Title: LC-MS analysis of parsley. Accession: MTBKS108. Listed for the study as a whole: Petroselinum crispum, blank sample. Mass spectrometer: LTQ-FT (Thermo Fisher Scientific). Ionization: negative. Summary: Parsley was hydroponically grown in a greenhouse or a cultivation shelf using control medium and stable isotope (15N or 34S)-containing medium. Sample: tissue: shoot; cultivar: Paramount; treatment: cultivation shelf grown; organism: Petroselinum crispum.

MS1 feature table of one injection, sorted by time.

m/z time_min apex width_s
225.0611 11.51 2.9e4 32
368.5050 11.51 2.9e4 27
882.5958 11.51 2.9e4 8
1042.5058 11.51 2.8e4 12
481.7809 11.51 2.7e4 62
561.6376 11.51 2.4e4 60
325.1522 11.51 2.4e4 11
1212.4252 11.51 2.4e4 8
926.5960 11.51 2.4e4 18
518.7158 11.51 2.3e4 50
562.9551 11.54 9.5e4 60
212.9202 11.54 8.5e4 11
959.6919 11.54 7.5e4 48
561.2000 11.54 7.3e4 50
967.4279 11.54 7.1e4 46
748.6504 11.54 6.6e4 46
1127.6492 11.54 5.8e4 56
1122.3760 11.54 5.5e4 54
936.6248 11.54 5.4e4 15
432.8572 11.54 5.1e4 16
552.7622 11.54 5.1e4 14
686.7381 11.54 3.5e4 17
671.9707 11.54 3.5e4 42
517.9695 11.54 3.5e4 46
966.1298 11.54 3.1e4 44
786.6741 11.54 3.0e4 14
309.0227 11.54 2.9e4 15
1128.4667 11.54 2.7e4 9
519.5890 11.54 2.5e4 44
518.3422 11.54 2.5e4 58
670.7186 11.54 2.2e4 46
966.5568 11.54 2.2e4 9
600.7798 11.56 8.6e4 16
768.7015 11.56 8.1e4 14
517.7211 11.56 8.1e4 64
750.2102 11.56 8.0e4 50
854.6617 11.56 7.9e4 9
852.6636 11.56 7.7e4 9
684.7404 11.56 7.4e4 17
614.1545 11.56 6.6e4 25
747.0968 11.56 6.3e4 48
888.6073 11.56 6.2e4 17
1124.1283 11.56 6.1e4 56
563.8367 11.56 5.5e4 62
483.0738 11.56 5.3e4 46
552.7470 11.56 5.2e4 33
636.7234 11.56 4.7e4 15
789.6236 11.56 4.7e4 34
520.7164 11.56 4.7e4 62
602.7776 11.56 4.4e4 14
1009.5980 11.56 4.3e4 11
759.7128 11.56 4.2e4 8
938.6221 11.56 3.7e4 14
1222.4583 11.56 3.7e4 9
562.0761 11.56 3.5e4 62
421.8698 11.56 3.4e4 9
702.7113 11.56 3.0e4 14
613.6953 11.56 2.9e4 39
758.6712 11.56 2.8e4 11
483.7229 11.56 2.8e4 52
345.4654 11.56 2.7e4 16
843.6270 11.56 2.7e4 11
1106.5470 11.56 2.5e4 9
368.4986 11.56 2.5e4 14
394.8176 11.56 2.3e4 26
264.9342 11.56 2.3e4 14
870.6355 11.56 2.3e4 16
957.1419 11.56 2.2e4 40
518.0937 11.56 2.1e4 48
1052.5353 11.59 1.2e5 15
382.8416 11.59 9.9e4 15
212.9209 11.59 9.7e4 14
962.2567 11.59 8.5e4 60
673.7542 11.59 8.4e4 11
964.8357 11.59 8.4e4 60
589.7925 11.59 7.8e4 11
675.7539 11.59 7.1e4 34
516.8183 11.59 6.9e4 17
1138.4948 11.59 6.7e4 9
560.3265 11.59 6.0e4 60
925.6380 11.59 6.0e4 9
757.7150 11.59 5.8e4 11
1136.4970 11.59 5.1e4 9
972.5693 11.59 5.0e4 12
804.6447 11.59 4.8e4 12
1056.5313 11.59 4.7e4 9
770.6991 11.59 4.6e4 14
674.7083 11.59 4.6e4 11
505.8314 11.59 4.4e4 11
720.6839 11.59 4.3e4 14
519.2144 11.59 4.2e4 66
927.6350 11.59 4.2e4 9
839.1751 11.59 3.9e4 50
482.1035 11.59 3.9e4 58
518.8403 11.59 3.8e4 52
759.6677 11.59 3.8e4 7
1020.5869 11.59 3.8e4 17
1220.4587 11.59 3.7e4 9
675.7069 11.59 3.6e4 11
844.6311 11.59 3.6e4 12
615.7945 11.59 3.5e4 46
1354.0148 11.59 3.5e4 46
1011.5958 11.59 3.2e4 8
610.5730 11.59 3.1e4 54
843.6738 11.59 3.0e4 11
516.9777 11.59 3.0e4 52
348.8958 11.59 2.9e4 10
479.8545 11.59 2.9e4 52
591.7903 11.59 2.9e4 9
518.9649 11.59 2.7e4 52
849.6998 11.59 2.7e4 7
807.7194 11.59 2.5e4 7
722.7583 11.59 2.4e4 17
1093.5607 11.59 2.3e4 8
1129.4178 11.59 2.3e4 54
212.9209 11.61 8.2e4 22
1120.6292 11.61 6.5e4 56
841.6762 11.61 5.3e4 11
789.6102 11.61 3.9e4 12
896.7510 11.61 2.8e4 9
611.6101 11.61 2.7e4 42
723.7580 11.61 2.7e4 9
518.8164 11.61 2.6e4 21
607.8035 11.64 4.1e4 7
691.7633 11.64 3.5e4 9
718.7746 11.64 2.7e4 5
802.7351 11.64 2.3e4 7
368.4937 11.64 2.2e4 18
392.9842 11.67 5.5e4 17
523.8422 11.67 3.6e4 7
550.8530 11.67 2.8e4 7
476.9455 11.67 2.8e4 13
648.8289 11.70 3.8e4 8
480.9071 11.73 4.2e4 6
312.9843 11.73 3.6e4 6
597.0731 11.77 3.7e4 8
413.0479 11.77 3.5e4 8
325.1251 11.80 1.2e5 10
329.0868 11.80 6.4e4 8
571.1391 11.80 2.8e4 8
487.1778 11.83 7.3e4 10
291.1309 11.83 4.9e4 8
415.1567 11.83 3.6e4 10
1105.4845 11.83 2.1e4 10
195.0503 11.87 3.6e4 8
435.1354 11.94 3.4e4 12
416.1408 11.97 7.3e4 12
614.1408 11.97 3.1e4 10
244.0227 11.97 2.9e4 10
312.0935 11.97 2.6e4 12
690.9022 11.97 2.6e4 14
293.0989 11.97 2.5e4 10
195.0511 12.00 7.3e4 15
207.0503 12.00 4.4e4 6
337.0535 12.00 2.5e4 8
445.0990 12.00 2.4e4 10
298.1143 12.00 2.3e4 14
375.1141 12.04 9.0e4 40
331.0548 12.04 6.4e4 16
237.0613 12.04 2.5e4 26
462.0418 12.04 2.2e4 10
277.0329 12.07 1.2e5 12
650.2142 12.07 9.5e4 13
195.0504 12.07 7.4e4 18
215.0327 12.07 5.8e4 8
215.0321 12.07 5.1e4 15
279.0483 12.07 4.3e4 8
457.0959 12.07 4.1e4 10
417.1248 12.07 4.0e4 14
395.0957 12.07 2.8e4 10
1177.3997 12.07 2.7e4 12
403.1487 12.07 2.7e4 10
146.0460 12.07 2.6e4 11
535.1509 12.07 2.4e4 11
312.1299 12.07 2.2e4 11
356.1196 12.10 5.7e4 23
181.0711 12.10 4.3e4 6
614.1796 12.10 3.9e4 7
217.0298 12.10 2.2e4 12
328.1199 12.10 2.1e4 6
405.1248 12.13 8.4e4 18
217.0478 12.13 6.8e4 7
146.0455 12.13 6.2e4 12
217.0484 12.16 9.4e4 19
439.0855 12.16 6.5e4 21
552.7553 12.16 3.6e4 19
271.0669 12.16 3.2e4 19
219.0449 12.16 2.8e4 12
179.0560 12.16 2.5e4 20
179.0555 12.16 2.5e4 23
293.0639 12.16 2.1e4 18
614.1534 12.19 5.0e4 9
690.9240 12.19 4.4e4 26
552.7404 12.19 4.2e4 20
219.0455 12.19 3.4e4 14
789.6249 12.19 3.3e4 26
675.7548 12.19 3.1e4 58
517.1404 12.19 3.0e4 17
355.0878 12.19 3.0e4 23
327.1406 12.19 2.5e4 17
